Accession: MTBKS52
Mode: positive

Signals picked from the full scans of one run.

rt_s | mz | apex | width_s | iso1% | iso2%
5 | 201.014 | 9.8e0 | 4 | - | -
6 | 185.995 | 1.9e1 | 5 | - | -
8 | 145.933 | 1.5e1 | 3 | - | -
8 | 135.951 | 1.0e1 | 6 | - | -
9 | 139.962 | 1.2e1 | 4 | - | -
10 | 102.095 | 1.7e1 | 3 | - | -
12 | 135.949 | 1.3e1 | 4 | - | -
13 | 117.944 | 1.9e1 | 4 | - | -
13 | 201.010 | 1.5e1 | 4 | - | -
14 | 114.976 | 9.5e0 | 6 | - | -
15 | 117.938 | 1.5e1 | 5 | - | -
15 | 185.996 | 1.2e1 | 7 | - | -
17 | 185.996 | 1.2e1 | 7 | - | -
18 | 158.006 | 8.1e0 | 4 | - | -
18 | 186.962 | 1.3e1 | 7 | - | -
18 | 142.970 | 1.3e1 | 3 | - | -
21 | 128.958 | 2.1e1 | 5 | - | -
21 | 102.095 | 1.8e1 | 14 | - | -
25 | 139.970 | 1.8e1 | 7 | - | -
25 | 130.970 | 2.8e1 | 16 | - | -
26 | 145.932 | 1.4e1 | 6 | - | -
26 | 145.971 | 8.1e0 | 4 | - | -
26 | 118.951 | 1.1e1 | 6 | - | -
27 | 185.996 | 1.4e1 | 5 | - | -
27 | 128.955 | 2.4e1 | 11 | - | -
27 | 201.011 | 1.3e1 | 6 | - | -
28 | 114.978 | 8.1e0 | 7 | - | -
30 | 102.096 | 2.0e1 | 9 | - | -
32 | 145.931 | 1.6e1 | 3 | - | -
32 | 186.967 | 1.4e1 | 6 | - | -
33 | 135.950 | 1.4e1 | 7 | - | -
35 | 159.964 | 1.1e1 | 2 | - | -
36 | 158.971 | 3.6e1 | 6 | - | -
37 | 186.960 | 1.2e1 | 5 | - | -
38 | 118.948 | 1.3e1 | 4 | - | -
38 | 201.016 | 1.1e1 | 5 | - | -
38 | 185.986 | 1.1e1 | 3 | - | -
42 | 100.028 | 5.4e1 | 5 | - | -
42 | 297.951 | 3.5e1 | 4 | - | -
42 | 446.837 | 3.3e1 | 3 | - | -
42 | 500.913 | 2.8e1 | 5 | - | -
42 | 367.884 | 2.3e1 | 3 | - | -
42 | 999.819 | 1.2e1 | 4 | - | -
43 | 127.030 | 5.8e1 | 4 | - | -
43 | 645.855 | 5.6e1 | 2 | - | -
43 | 110.268 | 5.4e1 | 3 | - | -
43 | 870.819 | 5.3e1 | 3 | - | -
43 | 786.820 | 4.7e1 | 3 | - | -
43 | 189.105 | 4.1e1 | 3 | - | -
43 | 583.910 | 4.1e1 | 2 | - | -
43 | 265.943 | 3.3e1 | 4 | - | -
43 | 116.990 | 2.8e1 | 5 | - | -
43 | 712.818 | 2.3e1 | 3 | - | -
43 | 110.314 | 2.2e1 | 3 | - | -
43 | 729.860 | 2.1e1 | 3 | - | -
43 | 597.860 | 1.7e1 | 3 | - | -
43 | 186.967 | 1.7e1 | 5 | - | -
43 | 151.952 | 1.2e1 | 5 | - | -
43 | 647.815 | 8.9e0 | 4 | - | -
43 | 674.825 | 5.8e1 | 4 | - | -
43 | 498.919 | 5.3e1 | 4 | - | -
43 | 442.889 | 4.7e1 | 3 | - | -
43 | 615.868 | 4.6e1 | 3 | - | -
43 | 327.899 | 4.4e1 | 3 | - | -
43 | 451.905 | 3.9e1 | 4 | - | -
43 | 285.902 | 3.6e1 | 3 | - | -
43 | 698.870 | 1.9e1 | 3 | - | -
43 | 233.934 | 1.7e1 | 3 | - | -
43 | 571.855 | 1.3e1 | 3 | - | -
44 | 481.861 | 5.4e1 | 3 | - | -
44 | 450.911 | 4.8e1 | 4 | - | -
44 | 758.829 | 2.8e1 | 4 | - | -
44 | 105.007 | 2.2e1 | 3 | - | -
44 | 842.874 | 2.1e1 | 3 | - | -
44 | 157.036 | 2.0e1 | 3 | - | -
44 | 115.990 | 2.5e1 | 4 | - | -
51 | 131.058 | 5.0e1 | 3 | - | -
54 | 509.041 | 4.3e1 | 6 | - | -
55 | 305.150 | 3.4e1 | 5 | - | -
55 | 109.031 | 3.9e1 | 2 | - | -
55 | 432.185 | 3.7e1 | 3 | - | -
55 | 1097.863 | 2.3e1 | 3 | - | -
56 | 645.182 | 4.1e1 | 3 | - | -
56 | 204.094 | 3.4e1 | 4 | - | -
56 | 576.111 | 3.2e1 | 3 | - | -
56 | 133.067 | 2.9e1 | 4 | - | -
56 | 396.043 | 3.0e1 | 5 | - | -
56 | 175.120 | 2.8e1 | 3 | - | -
56 | 187.116 | 2.6e1 | 4 | - | -
57 | 386.036 | 3.6e1 | 3 | - | -
57 | 278.048 | 2.5e1 | 3 | - | -
58 | 455.017 | 4.7e1 | 6 | - | -
58 | 861.123 | 3.9e1 | 6 | - | -
58 | 565.066 | 3.2e1 | 4 | - | -
58 | 115.043 | 1.9e1 | 4 | - | -
59 | 169.019 | 4.2e1 | 2 | - | -
59 | 995.040 | 2.0e1 | 5 | - | -
60 | 174.896 | 3.6e1 | 4 | - | -
60 | 652.953 | 3.1e1 | 3 | - | -
60 | 147.082 | 4.0e1 | 5 | - | -
60 | 1033.038 | 2.2e1 | 4 | - | -
60 | 169.016 | 1.8e1 | 2 | - | -
61 | 210.946 | 3.0e1 | 14 | - | -
61 | 133.065 | 1.8e1 | 5 | - | -
61 | 1139.262 | 1.5e1 | 3 | - | -
61 | 448.183 | 9.1e0 | 5 | - | -
62 | 860.138 | 2.5e1 | 3 | - | -
62 | 494.017 | 1.2e1 | 4 | - | -
62 | 499.121 | 3.1e1 | 12 | - | -
62 | 738.175 | 2.3e1 | 5 | - | -
62 | 837.138 | 2.1e1 | 5 | - | -
62 | 304.154 | 1.6e1 | 5 | - | -
63 | 145.055 | 1.6e1 | 5 | - | -
63 | 603.089 | 1.1e1 | 4 | - | -
63 | 396.042 | 3.9e1 | 5 | - | -
63 | 127.041 | 2.6e1 | 6 | - | -
63 | 495.022 | 2.6e1 | 4 | - | -
63 | 276.002 | 2.4e1 | 6 | - | -
63 | 175.126 | 1.2e1 | 2 | - | -
63 | 414.052 | 9.6e0 | 5 | - | -
64 | 335.071 | 2.2e1 | 5 | - | -
65 | 116.041 | 9.1e0 | 5 | - | -
65 | 361.950 | 1.3e1 | 4 | - | -
66 | 174.894 | 2.2e1 | 5 | - | -
66 | 113.965 | 9.5e0 | 7 | - | -
66 | 464.077 | 9.1e0 | 3 | - | -
66 | 105.112 | 1.8e1 | 10 | - | -
67 | 123.050 | 3.5e1 | 14 | - | -
67 | 105.121 | 1.3e1 | 7 | - | -
67 | 102.095 | 1.2e1 | 12 | - | -
68 | 205.956 | 1.5e1 | 6 | - | -
69 | 165.058 | 5.0e1 | 8 | - | -
69 | 127.043 | 2.5e1 | 18 | - | -
69 | 143.041 | 1.6e1 | 7 | - | -
69 | 321.975 | 1.5e1 | 5 | - | -
70 | 333.982 | 8.1e0 | 4 | - | -
70 | 166.064 | 1.2e1 | 4 | - | -
71 | 557.129 | 1.3e1 | 5 | - | -
71 | 591.062 | 1.3e1 | 3 | - | -
71 | 230.998 | 5.4e1 | 3 | - | -
71 | 611.049 | 1.8e1 | 4 | - | -
71 | 105.115 | 1.2e1 | 3 | - | -
72 | 129.020 | 4.1e1 | 5 | - | -
72 | 215.023 | 2.3e1 | 8 | - | -
72 | 588.067 | 1.3e1 | 7 | - | -
73 | 589.079 | 2.0e1 | 10 | - | -
73 | 393.996 | 1.9e1 | 7 | - | -
73 | 325.052 | 4.8e1 | 4 | - | -
74 | 141.968 | 2.1e1 | 9 | - | -
74 | 113.032 | 8.1e0 | 3 | - | -
74 | 129.024 | 5.9e1 | 9 | - | -
74 | 396.048 | 2.3e1 | 6 | - | -
74 | 427.022 | 1.4e1 | 3 | - | -
75 | 111.018 | 1.4e1 | 7 | - | -
76 | 147.080 | 3.4e1 | 11 | - | -
76 | 437.981 | 1.5e1 | 4 | - | -
76 | 165.061 | 2.8e1 | 3 | - | -
76 | 131.053 | 1.1e1 | 4 | - | -
77 | 495.031 | 1.7e1 | 3 | - | -
77 | 486.041 | 9.1e0 | 2 | - | -
77 | 396.043 | 2.0e1 | 8 | - | -
78 | 119.093 | 1.1e1 | 4 | - | -
79 | 189.045 | 2.4e1 | 12 | - | -
79 | 325.116 | 1.0e1 | 5 | - | -
79 | 152.062 | 5.8e1 | 3 | - | -
79 | 460.217 | 3.9e1 | 4 | - | -
79 | 101.027 | 1.5e1 | 5 | - | -
79 | 405.998 | 9.5e0 | 4 | - | -
80 | 278.042 | 2.2e1 | 3 | - | -
80 | 124.044 | 3.7e1 | 5 | - | -
81 | 148.067 | 4.8e1 | 7 | - | -
81 | 408.008 | 1.6e1 | 3 | - | -
81 | 440.027 | 1.5e1 | 3 | - | -
81 | 171.034 | 1.1e1 | 3 | - | -
82 | 365.122 | 2.0e1 | 5 | - | -
82 | 165.061 | 3.9e1 | 7 | - | -
82 | 115.045 | 1.9e1 | 8 | - | -
83 | 102.097 | 1.3e1 | 6 | - | -
83 | 113.967 | 1.8e1 | 8 | - | -
84 | 401.988 | 9.8e0 | 5 | - | -
84 | 433.987 | 1.4e1 | 3 | - | -
85 | 419.962 | 1.5e1 | 4 | - | -
85 | 364.076 | 1.1e1 | 5 | - | -
85 | 407.996 | 1.1e1 | 4 | - | -
85 | 307.037 | 1.5e1 | 5 | - | -
85 | 453.982 | 1.1e1 | 5 | - | -
86 | 104.110 | 4.6e1 | 8 | - | -
86 | 158.968 | 1.0e1 | 3 | - | -
86 | 141.961 | 2.7e1 | 8 | - | -
86 | 451.997 | 1.8e1 | 3 | - | -
88 | 365.117 | 1.3e1 | 4 | - | -
89 | 244.998 | 2.7e1 | 5 | - | -
89 | 189.046 | 2.1e1 | 5 | - | -
89 | 449.989 | 5.6e1 | 5 | - | -
89 | 125.026 | 3.6e1 | 6 | - | -
89 | 123.008 | 1.1e1 | 4 | - | -
90 | 222.066 | 4.6e1 | 4 | - | -
90 | 148.064 | 4.1e1 | 3 | - | -
90 | 449.978 | 3.8e1 | 5 | - | -
90 | 141.021 | 3.8e1 | 5 | - | -
90 | 589.082 | 2.7e1 | 7 | - | -
90 | 187.029 | 1.9e1 | 4 | - | -
90 | 143.040 | 4.8e1 | 7 | - | -
90 | 227.024 | 4.2e1 | 4 | - | -
90 | 394.991 | 3.7e1 | 3 | - | -
90 | 439.999 | 3.5e1 | 4 | - | -
90 | 435.991 | 2.4e1 | 2 | - | -
91 | 215.023 | 5.7e1 | 5 | - | -
91 | 407.043 | 5.6e1 | 3 | - | -
91 | 409.027 | 4.8e1 | 3 | - | -
91 | 127.046 | 1.3e1 | 3 | - | -
91 | 147.034 | 5.6e1 | 5 | - | -
91 | 588.081 | 2.3e1 | 7 | - | -
91 | 233.004 | 1.5e1 | 3 | - | -
91 | 365.984 | 9.1e0 | 5 | - | -
92 | 322.006 | 1.7e1 | 4 | - | -
92 | 363.553 | 1.5e1 | 2 | - | -
92 | 314.986 | 1.1e1 | 6 | - | -
93 | 148.066 | 2.6e1 | 8 | - | -
93 | 201.959 | 2.2e1 | 5 | - | -
93 | 675.180 | 1.0e1 | 4 | - | -
93 | 130.055 | 5.5e1 | 6 | - | -
94 | 673.184 | 5.3e1 | 4 | - | -
94 | 102.096 | 1.7e1 | 16 | - | -
94 | 348.083 | 3.0e1 | 6 | - | -
94 | 104.113 | 2.8e1 | 4 | - | -
94 | 127.042 | 1.8e1 | 4 | - | -
95 | 113.965 | 2.0e1 | 7 | - | -
95 | 185.956 | 1.3e1 | 4 | - | -
95 | 130.052 | 4.3e1 | 15 | - | -
95 | 175.115 | 1.3e1 | 8 | - | -
96 | 128.957 | 1.6e1 | 5 | - | -
96 | 170.091 | 1.2e1 | 5 | - | -
96 | 246.158 | 1.0e1 | 3 | - | -
97 | 158.970 | 1.5e1 | 5 | - | -
97 | 229.973 | 1.4e1 | 5 | - | -
97 | 143.038 | 1.2e1 | 5 | - | -
97 | 101.028 | 1.2e1 | 4 | - | -
97 | 256.138 | 3.3e1 | 5 | - | -
98 | 346.134 | 1.5e1 | 7 | - | -
98 | 292.132 | 9.1e0 | 6 | - | -
99 | 166.066 | 2.5e1 | 7 | - | -
99 | 121.068 | 1.8e1 | 4 | - | -
99 | 143.033 | 1.2e1 | 5 | - | -
99 | 157.010 | 1.1e1 | 3 | - | -
99 | 211.974 | 1.4e1 | 8 | - | -
100 | 381.089 | 4.0e1 | 5 | - | -
102 | 277.043 | 1.3e1 | 4 | - | -
102 | 143.041 | 1.3e1 | 4 | - | -
103 | 128.958 | 1.6e1 | 5 | - | -
104 | 643.187 | 1.7e1 | 6 | - | -
104 | 143.960 | 1.4e1 | 4 | - | -
105 | 104.108 | 2.1e1 | 5 | - | -
105 | 147.049 | 1.7e1 | 4 | - | -
105 | 148.068 | 1.3e1 | 3 | - | -
105 | 247.043 | 8.1e0 | 5 | - | -
106 | 139.011 | 2.0e1 | 6 | - | -
107 | 143.966 | 1.3e1 | 2 | - | -
108 | 166.068 | 5.3e1 | 6 | - | -
108 | 104.112 | 1.5e1 | 8 | - | -
108 | 121.069 | 2.9e1 | 5 | - | -
108 | 795.048 | 9.1e0 | 4 | - | -
109 | 166.063 | 3.8e1 | 7 | - | -
109 | 381.097 | 2.0e1 | 6 | - | -
109 | 128.957 | 1.2e1 | 4 | - | -
109 | 130.054 | 5.5e1 | 8 | - | -
109 | 538.144 | 4.0e1 | 3 | - | -
109 | 349.063 | 1.3e1 | 5 | - | -
110 | 169.022 | 2.2e1 | 5 | - | -
110 | 102.094 | 1.5e1 | 5 | - | -
110 | 116.074 | 1.1e1 | 4 | - | -
110 | 816.287 | 2.5e1 | 5 | - | -
110 | 230.159 | 1.1e1 | 3 | - | -
111 | 337.094 | 1.0e1 | 4 | - | -
112 | 205.041 | 3.7e1 | 7 | - | -
112 | 102.097 | 1.9e1 | 10 | - | -
112 | 119.054 | 4.2e1 | 4 | - | -
112 | 167.067 | 9.1e0 | 4 | - | -
113 | 289.982 | 5.2e1 | 2 | - | -
113 | 666.077 | 3.9e1 | 5 | - | -
113 | 232.012 | 1.2e1 | 5 | - | -
113 | 152.064 | 3.6e1 | 4 | - | -
113 | 137.086 | 2.8e1 | 5 | - | -
113 | 213.992 | 2.1e1 | 5 | - | -
113 | 418.127 | 9.1e0 | 4 | - | -
113 | 334.058 | 8.4e0 | 4 | - | -
114 | 269.167 | 5.5e1 | 3 | - | -
114 | 408.012 | 4.8e1 | 4 | - | -
114 | 205.044 | 4.3e1 | 10 | - | -
114 | 159.035 | 2.1e1 | 8 | - | -
114 | 316.083 | 1.9e1 | 2 | - | -
114 | 189.957 | 1.9e1 | 2 | - | -
115 | 247.138 | 3.1e1 | 4 | - | -
115 | 233.152 | 3.0e1 | 3 | - | -
115 | 213.120 | 1.3e1 | 4 | - | -
115 | 170.049 | 5.9e1 | 3 | - | -
115 | 260.175 | 4.5e1 | 3 | - | -
115 | 189.130 | 3.1e1 | 4 | - | -
116 | 169.018 | 3.2e1 | 4 | - | -
117 | 130.049 | 1.3e1 | 4 | - | -
117 | 102.093 | 1.0e1 | 4 | - | -
118 | 133.112 | 5.9e1 | 3 | - | -
119 | 260.168 | 4.8e1 | 8 | - | -
119 | 247.133 | 2.4e1 | 4 | - | -
119 | 121.065 | 2.0e1 | 4 | - | -
119 | 229.157 | 4.6e1 | 5 | - | -
119 | 237.095 | 2.0e1 | 3 | - | -
119 | 155.008 | 1.6e1 | 9 | - | -
120 | 219.138 | 3.1e1 | 5 | - | -
120 | 113.971 | 3.0e1 | 13 | - | -
120 | 311.131 | 2.5e1 | 4 | - | -
121 | 375.223 | 2.6e1 | 4 | - | -
121 | 128.959 | 1.5e1 | 6 | - | -
121 | 233.160 | 5.0e1 | 3 | - | -
121 | 307.104 | 2.2e1 | 4 | - | -
121 | 193.133 | 1.4e1 | 3 | - | -
122 | 116.075 | 3.4e1 | 5 | - | -
122 | 258.157 | 2.7e1 | 5 | - | -
123 | 148.063 | 1.0e1 | 5 | - | -
124 | 186.082 | 2.4e1 | 4 | - | -
124 | 307.087 | 2.2e1 | 4 | - | -
124 | 130.972 | 1.7e1 | 7 | - | -
125 | 104.112 | 8.1e0 | 6 | - | -
126 | 261.153 | 3.7e1 | 4 | - | -
126 | 114.975 | 1.0e1 | 5 | - | -
127 | 347.128 | 2.1e1 | 4 | - | -
127 | 171.030 | 1.6e1 | 5 | - | -
127 | 335.179 | 1.5e1 | 4 | - | -
128 | 156.034 | 1.1e1 | 3 | - | -
129 | 241.165 | 3.5e1 | 5 | - | -
129 | 145.058 | 1.1e1 | 3 | - | -
129 | 129.108 | 1.0e1 | 4 | - | -
130 | 102.094 | 1.7e1 | 10 | - | -
130 | 366.125 | 1.4e1 | 3 | - | -
130 | 349.093 | 9.1e0 | 4 | - | -
131 | 375.189 | 9.1e0 | 4 | - | -
131 | 130.058 | 8.1e0 | 5 | - | -
131 | 322.090 | 1.0e1 | 6 | - | -
131 | 145.055 | 1.0e1 | 9 | - | -
132 | 241.161 | 2.1e1 | 5 | - | -
132 | 317.191 | 1.2e1 | 5 | - | -
132 | 143.041 | 9.1e0 | 4 | - | -
132 | 568.152 | 5.4e1 | 4 | - | -
133 | 111.024 | 1.5e1 | 9 | - | -
134 | 128.959 | 2.0e1 | 11 | - | -
134 | 361.207 | 1.5e1 | 5 | - | -
135 | 186.967 | 1.2e1 | 4 | - | -
135 | 558.168 | 9.1e0 | 3 | - | -
135 | 120.081 | 9.1e0 | 3 | - | -
135 | 182.083 | 9.1e0 | 5 | - | -
136 | 491.219 | 2.0e1 | 5 | - | -
136 | 193.101 | 2.1e1 | 2 | - | -
136 | 209.056 | 1.6e1 | 5 | - | -
136 | 279.099 | 1.0e1 | 4 | - | -
136 | 221.102 | 1.0e1 | 3 | - | -
137 | 253.132 | 1.3e1 | 4 | - | -
137 | 121.033 | 1.0e1 | 2 | - | -
138 | 303.155 | 2.5e1 | 3 | - | -
138 | 347.210 | 2.3e1 | 4 | - | -
139 | 113.970 | 4.5e1 | 35 | - | -
139 | 141.060 | 1.9e1 | 4 | - | -
139 | 109.034 | 1.2e1 | 5 | - | -
139 | 388.236 | 2.6e1 | 3 | - | -
139 | 130.971 | 2.6e1 | 17 | - | -
139 | 158.008 | 9.1e0 | 5 | - | -
139 | 186.958 | 8.7e0 | 4 | - | -
140 | 445.237 | 1.1e1 | 6 | - | -
140 | 283.137 | 4.9e1 | 3 | - | -
140 | 189.128 | 4.9e1 | 3 | - | -
141 | 102.094 | 1.8e1 | 8 | - | -
141 | 139.035 | 1.6e1 | 4 | - | -
142 | 374.111 | 3.3e1 | 3 | - | -
142 | 314.185 | 2.8e1 | 4 | - | -
143 | 102.098 | 2.1e1 | 5 | - | -
143 | 294.153 | 1.9e1 | 4 | - | -
143 | 215.147 | 3.2e1 | 10 | - | -
143 | 293.127 | 1.5e1 | 3 | - | -
144 | 179.053 | 3.9e1 | 6 | - | -
144 | 202.959 | 9.1e0 | 3 | - | -
144 | 158.968 | 4.6e1 | 23 | - | -
145 | 179.060 | 3.8e1 | 6 | - | -
145 | 162.027 | 1.5e1 | 4 | - | -
146 | 321.102 | 4.1e1 | 3 | - | -
146 | 328.199 | 3.3e1 | 4 | - | -
146 | 121.088 | 1.7e1 | 5 | - | -
146 | 186.961 | 1.7e1 | 4 | - | -
146 | 115.974 | 1.0e1 | 3 | - | -
147 | 169.055 | 3.0e1 | 4 | - | -
148 | 234.091 | 1.1e1 | 3 | - | -
148 | 186.965 | 1.2e1 | 6 | - | -
149 | 348.189 | 1.5e1 | 3 | - | -
149 | 201.012 | 1.1e1 | 4 | - | -
149 | 139.082 | 8.1e0 | 3 | - | -
150 | 286.187 | 3.5e1 | 3 | - | -
150 | 191.974 | 9.1e0 | 4 | - | -
150 | 279.108 | 4.8e1 | 2 | - | -
150 | 247.973 | 4.3e1 | 4 | - | -
150 | 171.034 | 2.1e1 | 3 | - | -
151 | 116.076 | 3.4e1 | 4 | - | -
151 | 189.964 | 2.4e1 | 3 | - | -
